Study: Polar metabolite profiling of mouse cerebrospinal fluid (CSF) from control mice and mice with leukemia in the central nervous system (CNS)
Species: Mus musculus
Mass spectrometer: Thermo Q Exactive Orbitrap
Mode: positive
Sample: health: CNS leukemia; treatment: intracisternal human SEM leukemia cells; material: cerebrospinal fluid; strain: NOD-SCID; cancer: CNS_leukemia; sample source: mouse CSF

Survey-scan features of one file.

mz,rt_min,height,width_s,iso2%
172.079,3.92,7.6e5,32,-
230.102,3.92,6.9e5,28,-
404.118,3.92,6.7e5,32,-
875.917,3.92,6.1e5,35,-
446.009,3.92,5.7e5,62,-
170.092,3.92,5.3e5,21,-
345.081,3.92,4.5e5,52,-
306.117,3.92,2.8e5,22,-
217.118,3.92,2.5e5,43,-
322.103,3.92,2.3e5,60,-
205.082,3.92,2.1e5,19,-
393.286,3.92,1.9e5,16,-
267.060,3.92,1.9e5,16,-
459.974,3.92,1.9e5,73,-
228.098,3.92,1.8e5,22,-
320.096,3.92,1.6e5,24,-
140.126,3.92,1.6e5,11,-
150.112,3.94,2.4e6,10,-
240.086,3.94,1.4e6,21,-
155.045,3.94,6.8e5,36,-
172.051,3.94,4.9e5,14,-
445.951,3.94,4.2e5,51,-
231.133,3.94,3.4e5,14,-
202.107,3.94,3.3e5,68,-
362.107,3.94,2.3e5,47,-
232.100,3.94,2.3e5,41,-
211.107,3.94,2.2e5,32,-
260.123,3.94,2.2e5,13,-
411.943,3.94,2.1e5,40,-
175.082,3.94,2.0e5,14,-
257.046,3.94,1.9e5,11,-
145.985,3.94,1.9e5,17,-
314.134,3.94,1.9e5,17,-
278.113,3.94,1.9e5,25,-
217.089,3.94,1.7e5,11,-
179.081,3.97,8.4e5,30,-
446.003,3.97,4.8e5,47,-
200.102,3.97,4.7e5,32,-
235.100,3.97,2.9e5,59,-
357.128,3.97,2.5e5,54,-
160.097,3.97,2.3e5,19,-
326.087,3.97,2.2e5,21,-
445.936,3.97,2.0e5,17,-
214.107,3.97,2.0e5,19,-
180.101,3.97,1.8e5,16,-
217.081,4.00,1.6e6,51,-
160.133,4.00,1.2e6,25,-
257.065,4.00,1.1e6,65,-
268.103,4.00,4.8e5,17,-
250.037,4.00,2.4e5,14,-
260.112,4.00,2.1e5,30,-
308.097,4.00,1.7e5,11,-
172.052,4.02,9.0e5,13,-
172.054,4.02,7.9e5,10,-
312.118,4.02,3.4e5,59,-
256.965,4.02,3.2e5,24,-
286.111,4.02,1.9e5,17,-
114.055,4.05,1.5e6,28,-
258.073,4.05,1.2e6,63,-
158.100,4.05,8.2e5,36,-
172.000,4.05,3.6e5,14,-
140.082,4.05,2.3e5,30,-
265.062,4.05,2.1e5,25,-
104.070,4.08,2.6e6,25,-
445.945,4.08,6.3e5,63,-
173.057,4.08,5.8e5,17,-
241.150,4.08,5.5e5,40,-
118.050,4.08,4.7e5,44,-
86.060,4.08,4.5e5,44,-
275.075,4.08,3.0e5,19,-
198.057,4.08,3.0e5,11,-
159.149,4.08,2.8e5,52,-
228.105,4.08,2.5e5,36,-
326.134,4.08,1.8e5,21,-
159.113,4.08,1.5e5,16,-
448.975,4.10,1.9e6,65,-
130.050,4.10,1.9e6,8,-
252.107,4.10,1.5e6,25,-
257.090,4.10,1.2e6,66,-
239.138,4.10,9.3e5,137,-
301.139,4.10,4.5e5,27,-
257.094,4.10,4.4e5,70,-
191.081,4.10,4.2e5,27,-
232.026,4.10,3.9e5,17,-
342.100,4.10,3.7e5,85,-
172.071,4.10,3.6e5,13,-
206.083,4.10,3.5e5,24,-
194.117,4.10,3.0e5,22,-
271.128,4.10,2.5e5,21,-
328.102,4.10,2.4e5,73,-
194.045,4.10,2.2e5,22,-
240.069,4.10,2.1e5,36,-
184.206,4.10,2.0e5,24,-
184.079,4.10,1.8e5,24,-
256.091,4.10,1.7e5,16,-
147.055,4.10,1.5e5,21,-
258.108,4.13,4.3e5,17,-
206.066,4.13,2.5e5,30,-
259.128,4.13,2.2e5,52,-
189.123,4.13,2.0e5,27,-
